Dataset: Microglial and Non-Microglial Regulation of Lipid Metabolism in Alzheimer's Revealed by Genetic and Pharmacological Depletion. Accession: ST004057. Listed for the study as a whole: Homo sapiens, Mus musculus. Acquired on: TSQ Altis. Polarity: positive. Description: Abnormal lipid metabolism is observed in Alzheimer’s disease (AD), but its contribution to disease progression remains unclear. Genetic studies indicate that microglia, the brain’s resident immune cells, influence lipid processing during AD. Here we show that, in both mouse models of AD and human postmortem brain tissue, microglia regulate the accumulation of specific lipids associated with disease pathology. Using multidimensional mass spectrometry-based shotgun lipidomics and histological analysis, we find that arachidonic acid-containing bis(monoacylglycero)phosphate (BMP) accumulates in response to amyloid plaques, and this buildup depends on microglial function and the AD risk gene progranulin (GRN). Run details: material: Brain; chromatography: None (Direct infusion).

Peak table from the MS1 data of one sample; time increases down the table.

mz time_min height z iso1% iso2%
918.7 5.62 2.2e5 - - -
962.4 5.62 2.2e5 - - -
953.6 5.62 2.0e5 - - -
968.0 5.63 2.8e5 - - -
982.4 5.63 2.6e5 1 88 -
881.7 5.63 2.6e5 - - -
874.9 5.66 2.9e5 - - -
940.8 5.66 2.4e5 - - -
620.6 5.66 2.2e5 - - -
981.9 5.66 2.0e5 - - -
885.9 5.67 2.5e5 - - -
708.7 5.68 2.9e5 - - -
626.4 5.68 2.8e5 - - -
985.5 5.68 2.8e5 - - -
867.1 5.68 2.8e5 - - -
854.8 5.68 2.6e5 - - -
972.5 5.68 2.3e5 - - -
903.9 5.68 1.8e5 - - -
863.8 5.70 2.6e5 - - -
979.9 5.70 2.5e5 - - -
703.6 5.70 2.4e5 - - -
897.9 5.70 2.4e5 - - -
687.0 5.70 2.3e5 - - -
863.0 5.70 1.6e5 - - -
926.2 5.71 2.5e5 - - -
904.5 5.71 2.5e5 - - -
924.0 5.71 2.3e5 - - -
915.5 5.72 2.9e5 - - -
877.2 5.72 2.8e5 - - -
872.5 5.72 2.7e5 - - -
910.8 5.72 2.4e5 - - -
958.7 5.74 2.7e5 - - -
993.3 5.74 2.6e5 - - -
934.8 5.74 2.6e5 - - -
991.6 5.74 2.5e5 - - -
727.7 5.74 2.5e5 - - -
715.4 5.74 2.4e5 - - -
973.9 5.74 2.2e5 - - -
883.7 5.75 2.9e5 - - -
894.8 5.75 2.9e5 - - -
615.7 5.75 2.6e5 - - -
662.7 5.75 2.5e5 - - -
964.1 5.75 2.4e5 - - -
974.9 5.75 2.3e5 - - -
876.1 5.76 2.6e5 - - -
688.0 5.76 2.5e5 - - -
704.7 5.76 2.4e5 - - -
805.8 5.78 2.9e5 - - -
713.9 5.78 2.6e5 - - -
970.1 5.78 2.5e5 - - -
657.9 5.78 2.3e5 - - -
626.7 5.79 2.9e5 - - -
898.2 5.79 2.8e5 - - -
907.3 5.79 2.7e5 - - -
988.5 5.79 2.2e5 - - -
990.7 5.79 2.1e5 - - -
656.2 5.80 2.9e5 - - -
942.5 5.80 2.9e5 1 69 -
652.7 5.80 2.6e5 - - -
887.3 5.80 2.6e5 - - -
931.2 5.80 2.5e5 - - -
944.0 5.80 2.1e5 - - -
705.8 5.82 2.7e5 - - -
985.8 5.82 2.7e5 - - -
716.9 5.82 2.6e5 - - -
922.3 5.83 2.7e5 - - -
846.0 5.83 2.5e5 - - -
866.1 5.83 2.5e5 - - -
992.3 5.83 1.9e5 - - -
948.3 5.83 1.4e5 - - -
954.5 5.85 2.8e5 - - -
710.1 5.85 2.7e5 - - -
966.2 5.85 2.6e5 - - -
978.1 5.85 2.4e5 - - -
917.9 5.86 2.8e5 - - -
751.0 5.86 2.8e5 - - -
665.2 5.86 2.7e5 - - -
644.5 5.86 2.7e5 - - -
937.2 5.86 2.7e5 - - -
994.4 5.86 2.3e5 - - -
988.9 5.86 2.2e5 - - -
898.6 5.87 2.8e5 - - -
953.8 5.87 2.8e5 - - -
874.8 5.87 2.7e5 - - -
978.5 5.87 2.7e5 - - -
878.7 5.87 2.6e5 - - -
895.4 5.87 2.6e5 - - -
904.9 5.87 2.5e5 - - -
897.8 5.87 2.3e5 - - -
614.1 5.87 2.2e5 - - -
969.0 5.87 2.2e5 - - -
997.4 5.87 2.1e5 - - -
959.9 5.87 1.9e5 - - -
708.0 5.89 2.9e5 - - -
962.0 5.89 2.2e5 - - -
991.1 5.89 2.0e5 - - -
648.4 5.90 2.8e5 - - -
618.5 5.90 2.7e5 - - -
613.7 5.90 2.6e5 - - -
668.0 5.90 2.5e5 - - -
614.8 5.91 2.9e5 - - -
872.1 5.91 2.8e5 - - -
875.4 5.91 2.8e5 - - -
657.0 5.91 2.6e5 - - -
981.2 5.91 2.3e5 - - -
967.5 5.91 2.0e5 - - -
914.0 5.93 2.7e5 - - -
889.8 5.93 2.5e5 - - -
963.3 5.93 2.4e5 - - -
995.8 5.93 2.1e5 - - -
896.1 5.94 2.9e5 - - -
930.5 5.94 2.9e5 - - -
672.5 5.94 2.8e5 - - -
979.2 5.94 2.2e5 - - -
951.0 5.94 1.7e5 - - -
956.7 5.95 2.4e5 - - -
902.0 5.95 2.4e5 - - -
990.9 5.95 2.2e5 - - -
997.9 5.95 2.1e5 - - -
862.1 5.97 2.8e5 - - -
716.4 5.97 2.8e5 - - -
939.0 5.97 2.6e5 - - -
994.1 5.97 2.4e5 - - -
983.4 5.98 2.9e5 - - -
938.2 5.98 2.6e5 - - -
919.8 5.98 2.4e5 - - -
972.2 5.98 2.1e5 - - -
941.8 5.98 1.5e5 - - -
684.5 5.99 2.6e5 - - -
864.0 5.99 2.5e5 - - -
903.2 6.01 2.8e5 - - -
949.7 6.01 2.8e5 - - -
615.8 6.01 2.8e5 - - -
720.0 6.01 2.7e5 - - -
659.9 6.01 2.7e5 - - -
690.7 6.01 2.5e5 - - -
922.7 6.01 2.4e5 - - -
977.2 6.01 2.2e5 - - -
957.4 6.01 2.1e5 - - -
648.0 6.02 2.8e5 - - -
658.6 6.02 2.7e5 - - -
988.3 6.02 2.2e5 - - -
985.5 6.02 1.9e5 1 92 -
634.0 6.03 2.6e5 - - -
628.5 6.03 2.6e5 - - -
888.8 6.05 2.8e5 - - -
932.8 6.05 2.8e5 1 87 -
983.9 6.05 2.7e5 - - -
934.7 6.05 2.4e5 - - -
961.5 6.07 2.6e5 - - -
906.8 6.07 2.6e5 - - -
856.1 6.07 2.0e5 - - -
953.4 6.09 2.7e5 - - -
617.7 6.09 2.5e5 - - -
981.9 6.09 2.1e5 - - -
892.1 6.10 2.9e5 - - -
885.8 6.10 2.7e5 - - -
924.2 6.10 2.3e5 1 86 -
868.7 6.11 2.9e5 - - -
964.9 6.11 2.1e5 - - -
948.1 6.11 2.0e5 - - -
626.8 6.13 2.9e5 - - -
702.2 6.13 2.7e5 - - -
718.0 6.13 2.5e5 - - -
987.6 6.13 2.4e5 - - -
874.1 6.13 2.3e5 - - -
666.7 6.13 2.3e5 - - -
915.9 6.14 2.6e5 - - -
983.6 6.14 2.3e5 - - -
952.7 6.15 2.9e5 - - -
600.9 6.15 2.8e5 - - -
887.0 6.15 2.7e5 - - -
928.2 6.15 2.4e5 - - -
906.0 6.15 2.3e5 - - -
932.5 6.15 2.3e5 - - -
964.4 6.15 2.1e5 - - -
673.6 6.15 1.7e5 - - -
731.9 6.17 2.9e5 - - -
891.2 6.17 2.4e5 - - -
974.9 6.17 2.3e5 - - -
998.9 6.17 2.2e5 - - -
937.9 6.17 2.2e5 - - -
944.1 6.17 2.2e5 - - -
951.0 6.17 2.0e5 - - -
982.8 6.18 2.6e5 - - -
904.2 6.18 2.5e5 - - -
997.1 6.18 2.2e5 - - -
662.4 6.19 2.9e5 - - -
920.6 6.19 2.8e5 - - -
878.9 6.19 2.3e5 - - -
942.7 6.21 2.6e5 - - -
890.6 6.22 2.8e5 - - -
926.5 6.22 2.7e5 - - -
837.7 6.22 2.6e5 - - -
888.6 6.22 2.6e5 - - -
936.9 6.22 2.3e5 - - -
881.0 6.22 2.3e5 - - -
994.7 6.22 2.1e5 - - -
957.0 6.23 2.7e5 - - -
857.2 6.23 2.7e5 - - -
659.5 6.23 2.3e5 - - -
941.7 6.23 2.3e5 - - -
909.0 6.23 2.1e5 - - -
993.6 6.23 2.0e5 - - -
997.8 6.23 2.0e5 - - -
954.3 6.23 1.9e5 - - -
945.0 6.25 2.7e5 - - -
856.8 6.25 2.6e5 - - -
719.7 6.25 2.5e5 - - -
881.5 6.26 2.9e5 - - -
970.5 6.26 2.8e5 - - -
950.5 6.26 2.6e5 - - -
967.8 6.26 2.2e5 - - -
614.7 6.26 2.0e5 - - -
881.9 6.27 2.9e5 - - -
644.3 6.27 2.8e5 - - -
969.1 6.27 2.5e5 - - -
987.1 6.27 1.9e5 - - -
917.5 6.29 2.7e5 - - -
995.2 6.29 2.6e5 - - -
980.1 6.29 2.4e5 - - -
988.7 6.29 2.4e5 1 94 -
924.4 6.29 2.3e5 - - -
852.8 6.31 2.9e5 - - -
668.5 6.31 2.9e5 - - -
716.2 6.31 2.6e5 - - -
843.8 6.31 2.6e5 - - -
894.0 6.31 2.6e5 - - -
939.5 6.31 2.5e5 - - -
997.4 6.31 2.5e5 - - -
960.3 6.31 2.4e5 - - -
967.2 6.31 2.3e5 - - -
673.7 6.31 2.3e5 - - -
962.4 6.31 2.2e5 1 95 -
973.1 6.31 2.2e5 - - -
906.1 6.31 2.2e5 - - -
907.9 6.31 1.9e5 - - -
890.9 6.33 2.9e5 - - -
982.4 6.33 2.7e5 - - -
925.9 6.33 2.6e5 - - -
908.6 6.33 2.4e5 - - -
957.6 6.33 2.3e5 - - -
895.7 6.34 2.5e5 - - -
986.8 6.34 2.3e5 - - -
898.8 6.35 2.3e5 - - -
939.3 6.35 2.2e5 - - -
953.9 6.35 2.2e5 - - -
995.7 6.35 1.8e5 - - -
916.1 6.37 2.7e5 - - -
879.8 6.37 2.5e5 - - -
964.3 6.37 2.0e5 - - -
902.9 6.37 1.9e5 - - -
982.8 6.37 1.6e5 - - -
992.3 6.38 2.9e5 - - -
628.5 6.38 2.9e5 - - -
607.7 6.38 2.8e5 - - -
624.8 6.38 2.7e5 - - -
994.1 6.38 2.5e5 - - -
672.7 6.38 2.3e5 - - -
950.7 6.38 2.3e5 - - -
940.8 6.39 2.8e5 - - -
863.3 6.39 2.6e5 - - -
951.0 6.39 2.2e5 - - -
968.5 6.41 2.9e5 - - -
882.7 6.41 2.6e5 - - -
872.0 6.42 2.4e5 - - -
974.2 6.42 2.2e5 - - -
991.4 6.43 2.7e5 - - -
890.2 6.43 2.4e5 - - -
872.9 6.43 2.1e5 - - -
923.1 6.43 2.0e5 - - -
602.9 6.45 2.9e5 - - -
690.4 6.45 2.9e5 - - -
977.6 6.45 2.8e5 - - -
912.0 6.45 2.7e5 - - -
665.1 6.45 2.6e5 - - -
936.1 6.45 2.6e5 1 80 -
836.0 6.45 2.5e5 - - -
972.8 6.45 2.5e5 - - -
966.3 6.45 2.4e5 - - -
964.7 6.45 2.4e5 - - -
989.2 6.45 2.2e5 - - -
908.3 6.46 2.9e5 - - -
877.2 6.46 2.7e5 - - -
937.8 6.46 2.3e5 - - -
656.6 6.47 2.9e5 - - -
901.3 6.47 2.8e5 - - -
883.4 6.47 2.7e5 - - -
940.4 6.47 2.6e5 - - -
630.5 6.47 2.6e5 - - -
907.8 6.47 1.4e5 - - -
919.6 6.49 2.8e5 - - -
978.9 6.49 2.5e5 - - -
972.5 6.49 2.5e5 - - -
935.3 6.49 2.5e5 - - -
990.9 6.49 2.3e5 - - -
905.0 6.49 1.9e5 - - -
980.8 6.49 1.6e5 - - -
909.2 6.50 2.7e5 - - -
942.4 6.50 2.7e5 - - -
862.7 6.50 2.7e5 - - -
933.5 6.50 2.6e5 - - -
712.8 6.50 2.6e5 - - -
932.7 6.50 2.6e5 - - -
973.8 6.50 2.1e5 - - -
926.5 6.51 2.5e5 - - -
974.8 6.51 2.4e5 - - -
987.3 6.51 2.2e5 - - -
954.2 6.51 2.1e5 - - -
952.0 6.51 1.7e5 - - -
612.9 6.53 2.8e5 - - -
900.4 6.53 2.8e5 - - -
664.1 6.53 2.6e5 - - -
912.9 6.53 2.5e5 - - -
899.9 6.54 2.5e5 - - -
997.5 6.54 2.3e5 - - -
950.1 6.54 2.0e5 - - -
675.7 6.54 1.8e5 - - -
910.1 6.54 1.8e5 - - -
894.0 6.55 2.8e5 1 87 -
660.7 6.55 2.6e5 - - -
913.2 6.55 2.5e5 - - -
624.0 6.55 2.5e5 - - -
921.7 6.55 2.1e5 - - -
888.0 6.57 2.5e5 - - -
985.9 6.57 2.1e5 - - -
918.1 6.57 2.1e5 - - -
832.1 6.58 2.7e5 - - -
922.1 6.58 2.6e5 - - -
901.0 6.58 2.4e5 - - -
685.9 6.59 2.9e5 - - -
884.0 6.59 2.8e5 - - -
610.5 6.59 2.7e5 - - -
864.0 6.61 2.9e5 - - -
656.7 6.61 2.7e5 - - -
995.4 6.61 2.7e5 - - -
732.1 6.61 2.7e5 - - -
966.8 6.61 2.3e5 - - -
871.1 6.61 2.3e5 - - -
962.6 6.62 2.9e5 - - -
728.1 6.62 2.8e5 - - -
649.4 6.62 2.8e5 - - -
603.9 6.62 2.7e5 - - -
951.5 6.62 2.2e5 - - -
997.0 6.62 2.2e5 - - -
925.7 6.62 2.1e5 - - -
868.1 6.63 2.9e5 - - -
945.1 6.63 2.5e5 - - -
891.1 6.63 2.3e5 - - -
619.6 6.65 2.7e5 - - -
923.6 6.65 2.4e5 - - -
952.4 6.65 2.3e5 - - -
968.8 6.65 2.0e5 - - -
948.2 6.65 2.0e5 - - -
995.0 6.65 1.9e5 - - -
612.5 6.66 2.9e5 - - -
911.2 6.66 2.5e5 - - -
727.0 6.67 2.9e5 - - -
666.1 6.67 2.3e5 - - -
903.2 6.67 2.3e5 - - -
856.8 6.67 2.3e5 - - -
873.8 6.69 2.6e5 - - -
863.0 6.69 2.4e5 - - -
950.4 6.69 2.4e5 - - -
935.3 6.69 2.3e5 - - -
862.1 6.69 2.3e5 - - -
916.9 6.69 1.6e5 - - -
659.7 6.70 2.5e5 - - -
625.8 6.70 2.5e5 - - -
912.1 6.70 2.2e5 - - -
972.1 6.70 2.2e5 - - -
964.2 6.70 2.1e5 1 74 -
648.5 6.71 2.9e5 - - -
827.1 6.71 2.7e5 - - -
977.8 6.71 1.8e5 - - -
618.0 6.73 2.9e5 - - -
688.9 6.73 2.5e5 - - -
656.2 6.74 2.6e5 - - -
953.7 6.74 2.4e5 1 82 -
928.4 6.74 2.1e5 - - -
961.6 6.74 1.7e5 - - -
940.3 6.75 2.6e5 - - -
935.7 6.75 2.4e5 - - -
895.1 6.77 2.6e5 - - -
892.9 6.77 2.5e5 - - -
956.2 6.77 2.2e5 - - -
639.6 6.78 2.9e5 - - -
617.4 6.78 2.9e5 - - -
667.7 6.78 2.4e5 - - -
691.6 6.79 2.8e5 - - -
659.9 6.79 2.5e5 - - -
889.0 6.79 2.5e5 - - -
986.6 6.79 2.2e5 - - -
892.1 6.81 2.4e5 - - -
865.1 6.81 2.3e5 - - -
608.8 6.81 2.2e5 - - -
856.9 6.82 2.8e5 - - -
984.0 6.82 2.6e5 - - -
872.1 6.82 2.5e5 - - -
727.9 6.82 2.5e5 - - -
